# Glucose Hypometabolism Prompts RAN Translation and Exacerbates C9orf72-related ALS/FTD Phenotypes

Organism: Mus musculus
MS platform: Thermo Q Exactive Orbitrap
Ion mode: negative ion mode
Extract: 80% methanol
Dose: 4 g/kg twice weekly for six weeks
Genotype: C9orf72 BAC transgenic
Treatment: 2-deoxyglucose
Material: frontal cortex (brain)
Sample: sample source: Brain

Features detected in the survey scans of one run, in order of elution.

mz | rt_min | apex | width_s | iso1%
103.004 | 12.32 | 2.5e4 | 10 | -
173.978 | 12.34 | 3.4e5 | 5 | -
404.060 | 12.34 | 3.0e5 | 5 | 12
331.984 | 12.34 | 1.5e5 | 4 | -
665.214 | 12.34 | 1.3e5 | 11 | 27
247.039 | 12.34 | 1.0e5 | 10 | -
231.027 | 12.34 | 9.9e4 | 9 | -
157.050 | 12.34 | 7.8e4 | 323 | -
369.021 | 12.34 | 5.2e4 | 5 | -
293.999 | 12.34 | 5.1e4 | 5 | -
147.049 | 12.34 | 3.8e4 | 22 | -
99.020 | 12.34 | 3.4e4 | 11 | -
137.986 | 12.34 | 3.0e4 | 7 | -
163.015 | 12.34 | 2.7e4 | 24 | -
202.036 | 12.36 | 1.0e5 | 9 | -
159.030 | 12.36 | 8.0e4 | 12 | -
725.235 | 12.36 | 5.0e4 | 11 | -
618.085 | 12.36 | 4.7e4 | 11 | -
149.024 | 12.36 | 4.4e4 | 12 | -
83.025 | 12.36 | 3.6e4 | 9 | -
549.113 | 12.36 | 3.4e4 | 10 | -
242.080 | 12.36 | 3.1e4 | 7 | -
401.130 | 12.36 | 2.9e4 | 5 | -
284.267 | 12.36 | 2.6e4 | 6 | -
185.057 | 12.36 | 2.5e4 | 10 | -
153.067 | 12.36 | 2.3e4 | 16 | -
266.967 | 12.38 | 1.3e5 | 6 | -
253.050 | 12.38 | 1.1e5 | 11 | -
421.005 | 12.38 | 5.8e4 | 6 | -
543.030 | 12.38 | 3.9e4 | 5 | -
185.155 | 12.38 | 2.8e4 | 7 | -
345.016 | 12.38 | 2.7e4 | 5 | -
291.027 | 12.38 | 2.5e4 | 10 | -
349.026 | 12.38 | 2.5e4 | 5 | -
152.071 | 12.38 | 2.4e4 | 7 | -
307.007 | 12.40 | 2.6e5 | 11 | -
369.994 | 12.40 | 2.5e5 | 6 | -
523.998 | 12.40 | 1.7e5 | 9 | 14
193.035 | 12.40 | 1.6e5 | 19 | -
542.993 | 12.40 | 1.3e5 | 7 | -
127.003 | 12.40 | 9.0e4 | 12 | -
763.190 | 12.40 | 8.4e4 | 6 | -
254.958 | 12.40 | 8.1e4 | 24 | -
171.103 | 12.40 | 6.4e4 | 320 | -
254.034 | 12.40 | 5.8e4 | 9 | -
704.051 | 12.40 | 5.0e4 | 7 | -
640.970 | 12.40 | 4.8e4 | 7 | -
203.067 | 12.40 | 4.5e4 | 10 | -
133.052 | 12.40 | 4.1e4 | 49 | -
182.045 | 12.40 | 3.5e4 | 16 | -
210.033 | 12.40 | 3.3e4 | 15 | -
97.100 | 12.40 | 3.2e4 | 11 | -
166.014 | 12.40 | 3.0e4 | 7 | -
158.910 | 12.40 | 2.7e4 | 12 | -
135.056 | 12.40 | 2.7e4 | 11 | -
341.004 | 12.42 | 9.5e4 | 9 | -
485.101 | 12.42 | 9.4e4 | 14 | -
96.963 | 12.42 | 7.4e4 | 11 | -
189.004 | 12.42 | 7.4e4 | 17 | -
621.975 | 12.42 | 6.4e4 | 9 | -
194.925 | 12.42 | 5.9e4 | 11 | -
286.981 | 12.42 | 5.4e4 | 26 | -
296.982 | 12.42 | 5.1e4 | 6 | -
138.980 | 12.42 | 4.8e4 | 10 | -
158.925 | 12.44 | 2.5e5 | 11 | -
237.988 | 12.44 | 1.9e5 | 11 | -
398.886 | 12.44 | 1.9e5 | 12 | -
510.859 | 12.44 | 1.6e5 | 23 | -
236.902 | 12.44 | 1.1e5 | 11 | -
187.001 | 12.44 | 9.1e4 | 15 | -
322.000 | 12.44 | 7.7e4 | 10 | -
163.025 | 12.44 | 7.1e4 | 64 | -
522.942 | 12.44 | 7.0e4 | 7 | -
202.072 | 12.44 | 6.6e4 | 17 | -
330.879 | 12.44 | 6.2e4 | 5 | -
782.807 | 12.44 | 6.1e4 | 11 | -
194.574 | 12.44 | 5.1e4 | 10 | -
242.047 | 12.44 | 4.8e4 | 12 | -
262.093 | 12.44 | 4.5e4 | 10 | -
80.963 | 12.44 | 4.4e4 | 7 | -
134.943 | 12.46 | 2.1e5 | 14 | -
586.854 | 12.46 | 2.0e5 | 14 | -
198.918 | 12.46 | 1.7e5 | 17 | -
113.024 | 12.46 | 1.4e5 | 316 | -
496.863 | 12.46 | 1.1e5 | 11 | -
316.868 | 12.46 | 9.0e4 | 7 | -
308.057 | 12.46 | 8.1e4 | 16 | -
156.066 | 12.46 | 8.1e4 | 323 | -
175.946 | 12.46 | 6.7e4 | 20 | -
652.755 | 12.46 | 6.5e4 | 10 | -
268.983 | 12.46 | 5.8e4 | 11 | -
226.012 | 12.46 | 5.6e4 | 7 | -
73.233 | 12.46 | 5.0e4 | 9 | -
273.001 | 12.46 | 4.9e4 | 6 | -
139.980 | 12.46 | 4.8e4 | 7 | -
394.846 | 12.46 | 4.8e4 | 12 | -
474.812 | 12.46 | 4.2e4 | 7 | -
386.973 | 12.46 | 4.1e4 | 7 | -
502.030 | 12.46 | 4.0e4 | 11 | -
159.965 | 12.46 | 3.3e4 | 14 | -
